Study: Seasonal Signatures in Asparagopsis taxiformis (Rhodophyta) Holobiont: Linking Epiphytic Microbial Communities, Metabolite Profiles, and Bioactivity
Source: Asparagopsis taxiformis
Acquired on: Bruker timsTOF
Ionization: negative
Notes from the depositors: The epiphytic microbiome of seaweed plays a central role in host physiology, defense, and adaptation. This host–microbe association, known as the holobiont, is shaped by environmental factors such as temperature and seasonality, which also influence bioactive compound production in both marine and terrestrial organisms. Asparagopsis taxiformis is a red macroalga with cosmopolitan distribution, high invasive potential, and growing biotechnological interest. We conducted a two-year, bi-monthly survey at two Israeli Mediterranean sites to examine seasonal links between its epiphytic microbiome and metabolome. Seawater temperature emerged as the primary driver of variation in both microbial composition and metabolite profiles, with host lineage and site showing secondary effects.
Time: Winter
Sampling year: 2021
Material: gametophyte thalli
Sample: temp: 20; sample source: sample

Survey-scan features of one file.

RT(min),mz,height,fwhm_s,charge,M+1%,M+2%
10.78,608.488,2.6e3,8,-,-,-
10.78,523.394,2.5e3,107,-,-,-
10.78,172.843,2.1e3,60,-,-,-
10.78,659.489,2.0e3,29,-,-,-
10.78,866.535,2.0e3,45,-,-,-
10.78,221.155,1.8e3,139,-,-,-
10.78,749.540,1.6e3,19,-,-,-
10.78,540.329,1.5e3,32,-,-,-
10.78,325.185,1.5e3,22,-,-,-
10.78,511.260,1.4e3,70,-,-,-
10.78,517.281,1.4e3,33,-,-,-
10.78,480.308,1.4e3,37,-,-,-
10.78,731.627,1.2e3,13,-,-,-
10.81,529.463,2.8e3,25,-,-,-
10.81,735.527,2.5e3,63,-,-,-
10.81,845.636,2.4e3,56,-,-,-
10.81,605.447,2.2e3,60,-,-,-
10.81,510.263,2.2e3,111,-,-,-
10.81,757.526,1.5e3,27,-,-,-
10.81,703.542,1.4e3,27,-,-,-
10.81,853.526,1.4e3,40,-,-,-
10.84,763.579,2.6e3,59,-,-,-
10.84,725.519,2.2e3,31,-,-,-
10.84,504.487,2.0e3,32,-,-,-
10.84,453.394,1.8e3,11,-,-,-
10.84,673.507,1.6e3,32,-,-,-
10.84,610.505,1.6e3,11,-,-,-
10.84,773.634,1.5e3,39,-,-,-
10.84,671.297,1.3e3,11,-,-,-
10.84,818.566,1.3e3,25,-,-,-
10.84,878.535,1.2e3,21,-,-,-
10.87,292.892,2.4e3,11,-,-,-
10.87,597.430,1.9e3,15,-,-,-
10.87,669.605,1.8e3,41,-,-,-
10.87,806.515,1.8e3,58,1,75,-
10.87,703.458,1.4e3,50,-,-,-
10.87,452.383,1.4e3,8,-,-,-
10.91,455.272,2.1e3,69,-,-,-
10.91,735.442,1.7e3,13,-,-,-
10.91,171.139,1.5e3,34,-,-,-
10.91,473.283,1.5e3,13,-,-,-
10.91,867.542,1.4e3,43,-,-,-
10.91,678.277,1.3e3,9,-,-,-
10.91,196.843,1.3e3,30,-,-,-
10.94,705.474,2.9e3,34,1,63,-
10.94,742.621,2.8e3,17,-,-,-
10.94,585.361,2.5e3,53,-,-,-
10.94,659.294,2.1e3,16,-,-,-
10.94,717.574,1.8e3,47,-,-,-
10.94,846.639,1.7e3,39,-,-,-
10.94,720.492,1.7e3,26,-,-,-
10.94,194.906,1.7e3,13,-,-,-
10.94,425.186,1.6e3,43,-,-,-
10.94,797.556,1.6e3,21,-,-,-
10.94,555.309,1.5e3,33,-,-,-
10.94,713.427,1.4e3,11,-,-,-
10.94,669.409,1.3e3,21,-,-,-
10.97,935.452,2.9e3,8,-,-,-
10.97,174.077,2.8e3,42,-,-,-
10.97,124.992,2.6e3,75,-,-,-
10.97,555.268,2.5e3,105,-,-,-
10.97,760.621,2.5e3,59,-,-,-
10.97,647.306,2.4e3,66,-,-,-
10.97,731.438,2.3e3,57,-,-,-
10.97,732.331,2.3e3,23,-,-,-
10.97,710.267,2.3e3,26,-,-,-
10.97,657.335,2.2e3,57,-,-,-
10.97,816.592,2.1e3,43,-,-,-
10.97,718.610,2.0e3,29,-,-,-
10.97,446.242,2.0e3,89,-,-,-
10.97,237.099,1.9e3,59,-,-,-
10.97,320.998,1.8e3,8,-,-,-
10.97,718.578,1.7e3,20,-,-,-
10.97,723.497,1.7e3,39,-,-,-
10.97,681.485,1.7e3,27,-,-,-
10.97,343.268,1.5e3,52,-,-,-
10.97,755.427,1.5e3,24,-,-,-
10.97,680.478,1.5e3,49,-,-,-
10.97,553.311,1.5e3,13,-,-,-
10.97,733.435,1.5e3,38,-,-,-
10.97,868.511,1.4e3,17,-,-,-
11.00,539.327,2.8e3,47,-,-,-
11.00,311.118,2.6e3,55,-,-,-
11.00,765.556,2.4e3,44,1,58,-
11.00,598.506,2.0e3,9,-,-,-
11.00,736.530,1.8e3,56,-,-,-
11.00,103.004,1.6e3,14,-,-,-
11.00,680.318,1.5e3,17,-,-,-
11.00,764.579,1.4e3,35,-,-,-
11.00,301.218,1.2e3,9,-,-,-
11.03,129.056,2.4e3,62,-,-,-
11.03,550.387,2.2e3,73,-,-,-
11.03,552.464,2.1e3,19,-,-,-
11.03,746.346,1.9e3,23,-,-,-
11.03,857.463,1.8e3,9,-,-,-
11.03,288.779,1.7e3,38,-,-,-
11.03,601.355,1.4e3,33,-,-,-
11.06,614.359,2.9e3,27,1,63,-
11.06,536.383,2.3e3,20,-,-,-
11.06,418.344,1.9e3,44,-,-,-
